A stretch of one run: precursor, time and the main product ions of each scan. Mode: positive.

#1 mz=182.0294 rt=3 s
55.935	5
116.966	16
130.982	22
144.998	18
156.998	8
158.017	6
159.013	100

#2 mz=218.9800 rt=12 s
84.081	2
84.960	5
134.999	4
153.010	2
162.994	5
172.978	2
190.989	30
191.990	3
200.973	11
218.984	100

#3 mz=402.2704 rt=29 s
70.065	60
72.081	79
84.081	59
86.097	87
129.102	100
130.087	42
147.113	75
175.119	85
201.124	25
288.203	40

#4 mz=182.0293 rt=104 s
116.966	15
130.982	21
136.076	11
144.998	20
156.998	7
159.014	100

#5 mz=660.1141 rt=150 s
86.096	6
202.082	7
238.039	10
246.006	6
256.050	6
264.018	85
282.028	100
453.061	95
454.064	8
471.073	5

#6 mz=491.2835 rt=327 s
70.066	4
71.095	4
86.097	14
91.930	4
136.076	4
164.125	3
369.194	5
419.263	93
420.266	7
491.282	100

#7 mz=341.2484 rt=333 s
119.086	11
135.116	12
145.101	10
159.117	14
173.133	12
174.005	12
199.149	14
300.148	11
318.122	14
341.248	100

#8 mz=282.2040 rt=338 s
91.929	4
250.178	100
251.180	8
256.044	3
282.202	22

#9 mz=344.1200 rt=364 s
95.086	4
163.018	8
180.045	7
205.040	7
240.233	62
241.236	15
319.090	13
321.106	100
322.109	7
344.123	17

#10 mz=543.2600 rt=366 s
86.096	4
124.076	5
180.045	5
205.040	3
319.091	11
321.106	100
322.108	5
444.156	4
509.276	9
543.260	61

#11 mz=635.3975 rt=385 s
72.081	3
86.097	10
563.378	81
564.381	10
635.399	100

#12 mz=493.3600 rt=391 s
184.074	4
249.194	8
461.336	100
462.340	12
493.363	50

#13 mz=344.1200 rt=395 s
163.018	6
180.044	7
205.040	4
319.090	14
321.106	100
322.110	3
344.122	18

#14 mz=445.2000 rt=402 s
168.028	3
251.913	3
389.176	5
423.162	3
425.178	47
426.184	5
427.193	11
428.194	3
443.184	5
445.205	100

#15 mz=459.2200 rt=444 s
136.932	5
146.983	5
154.942	34
172.953	100
190.963	34
210.969	11
228.980	4
417.238	14
441.209	39
459.217	100

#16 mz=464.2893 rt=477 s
59.057	1
67.055	2
69.070	1
88.976	2
126.021	2
191.103	2
192.113	3
292.300	2
315.230	40
464.290	100

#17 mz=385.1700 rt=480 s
140.985	29
155.000	26
169.016	28
174.990	46
185.011	21
189.006	100
203.021	22
211.026	28
215.020	21
385.168	91

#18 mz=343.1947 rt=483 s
56.965	9
91.930	2
95.085	2
146.879	1
146.995	1
163.018	2
211.065	2
319.091	2
321.105	24
343.195	100

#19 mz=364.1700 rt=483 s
132.996	42
142.980	53
171.012	65
176.986	60
187.006	57
191.001	100
205.017	50
213.022	57
225.022	59
231.032	93

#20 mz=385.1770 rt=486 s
81.071	4
95.087	4
109.102	3
189.005	11
343.193	28
344.199	7
385.179	100

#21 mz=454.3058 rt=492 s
158.034	8
189.016	2
210.186	2
301.140	8
319.262	14
413.267	63
414.270	10
454.306	100

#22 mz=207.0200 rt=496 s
115.964	100
116.972	6
133.975	42
156.991	6
165.991	6
184.002	12

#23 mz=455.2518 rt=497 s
81.070	3
171.006	4
189.017	5
191.008	4
301.140	19
302.145	3
361.274	3
413.267	100
414.270	53
415.275	3

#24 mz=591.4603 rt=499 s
51.054	2
59.050	4
91.930	4
275.987	3
293.208	25
321.240	18
481.548	3
591.459	100

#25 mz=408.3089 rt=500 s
81.019	62
94.027	20
113.000	58
164.105	7
169.026	100
170.030	9
178.121	7
221.175	9
250.178	38
266.173	16

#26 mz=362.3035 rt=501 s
131.001	3
169.016	5
174.990	11
185.011	6
189.006	13
203.022	4
211.027	4
229.037	4
267.088	3
362.304	100

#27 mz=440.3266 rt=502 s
158.034	18
160.050	2
199.073	2
305.281	8
306.285	1
440.327	100

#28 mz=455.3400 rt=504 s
57.070	5
71.086	4
91.929	4
101.060	4
173.021	15
189.017	5
301.141	17
413.267	100
414.270	48
455.333	24

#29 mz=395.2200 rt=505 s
113.000	27
116.972	41
169.026	35
173.011	56
174.990	57
177.006	38
189.006	73
313.169	27
331.178	100
349.189	53

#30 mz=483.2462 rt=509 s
62.982	30
104.107	3
124.938	24
170.980	39
227.007	4
315.232	2
382.427	2
437.205	58
438.207	3
483.246	100

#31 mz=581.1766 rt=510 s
59.050	3
123.024	18
197.060	100
198.063	4
246.969	3
411.103	62
412.108	4
581.177	43

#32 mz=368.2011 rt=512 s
55.935	8
90.948	4
93.037	100
95.016	6
95.086	5
109.032	21
151.977	6
251.074	7
285.297	6
336.175	5

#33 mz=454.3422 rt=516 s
172.050	14
189.016	3
213.089	3
301.141	8
305.281	9
413.267	49
414.270	6
454.342	100

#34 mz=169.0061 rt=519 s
72.938	11
104.952	8
113.000	46
113.964	100
117.960	43
118.968	19
127.979	17
131.974	51
135.970	17
145.990	18

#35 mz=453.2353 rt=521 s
62.982	25
124.938	12
156.964	23
189.016	3
210.186	13
301.142	14
413.267	100
413.319	6
421.209	39
453.236	59

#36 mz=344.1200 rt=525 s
81.070	6
153.097	6
215.227	5
276.294	7
297.893	6
310.305	6
319.093	9
321.106	100
322.110	12
344.123	24

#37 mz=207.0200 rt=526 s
115.964	100
116.972	6
133.975	43
156.991	7
165.991	6
184.002	11

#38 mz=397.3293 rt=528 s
58.977	6
69.947	5
83.086	6
103.943	5
121.029	25
379.316	19
397.329	100

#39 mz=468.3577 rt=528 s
57.070	1
91.931	1
151.941	1
153.839	1
186.065	10
274.869	1
295.089	1
305.280	10
348.923	1
468.358	100

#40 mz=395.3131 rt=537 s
91.929	3
113.000	4
121.029	5
134.097	3
169.026	4
215.863	3
221.966	2
224.047	2
302.076	3
395.311	100

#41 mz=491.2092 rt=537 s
71.086	4
91.928	7
106.005	5
187.003	4
201.091	4
222.969	23
238.964	6
248.948	10
266.959	100
442.034	5

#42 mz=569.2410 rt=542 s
105.034	100
143.001	10
145.016	11
196.974	28
214.985	28
235.027	16
257.011	12
263.058	20
319.013	23
344.991	15

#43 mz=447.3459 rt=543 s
68.882	4
72.007	4
91.926	5
98.984	38
133.849	5
141.917	4
155.011	94
183.042	100

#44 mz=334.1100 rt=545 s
196.974	14
197.979	10
198.970	95
214.986	6
215.989	5
216.981	62
219.991	6
220.994	12
221.986	100
239.997	39

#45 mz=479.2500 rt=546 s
62.982	35
91.929	5
124.938	25
156.964	29
263.076	6
439.068	7
447.226	77
479.251	100

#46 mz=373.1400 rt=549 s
194.974	5
196.975	64
214.985	39
217.991	3
219.991	100
220.994	5
238.001	39
261.016	4
332.116	11
350.128	5

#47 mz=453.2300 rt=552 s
171.006	4
189.016	4
301.140	13
413.267	100
421.212	6
453.237	11

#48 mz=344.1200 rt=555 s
59.923	6
69.897	5
85.895	6
105.033	7
126.038	8
316.200	7
319.089	11
321.105	100

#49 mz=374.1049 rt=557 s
196.975	51
197.977	8
198.970	15
214.985	38
219.991	100
220.994	19
221.986	22
238.001	34
239.997	10
332.115	9

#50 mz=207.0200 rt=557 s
113.964	4
115.964	100
116.972	7
133.975	41
156.991	6
165.991	6
184.002	10

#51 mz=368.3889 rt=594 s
84.952	5
88.076	12
91.927	9
139.118	5
285.156	5
332.326	5
368.389	100

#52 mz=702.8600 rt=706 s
90.977	52
158.964	53
226.952	100
294.939	4
362.927	14

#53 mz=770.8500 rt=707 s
90.977	48
158.964	54
226.952	100
362.927	14
430.914	6

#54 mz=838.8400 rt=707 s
90.977	42
158.964	52
226.952	100
294.939	4
362.927	19
430.914	10

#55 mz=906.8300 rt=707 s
90.977	33
158.964	46
226.952	100
294.939	3
362.927	17
430.914	11

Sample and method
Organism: Mus musculus
Acquired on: Q Exactive
Extract: methanol-water (1:1)
Material: caecum
Method: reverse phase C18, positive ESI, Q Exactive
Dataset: ABX 3D Mouse Plates 1-16
MassIVE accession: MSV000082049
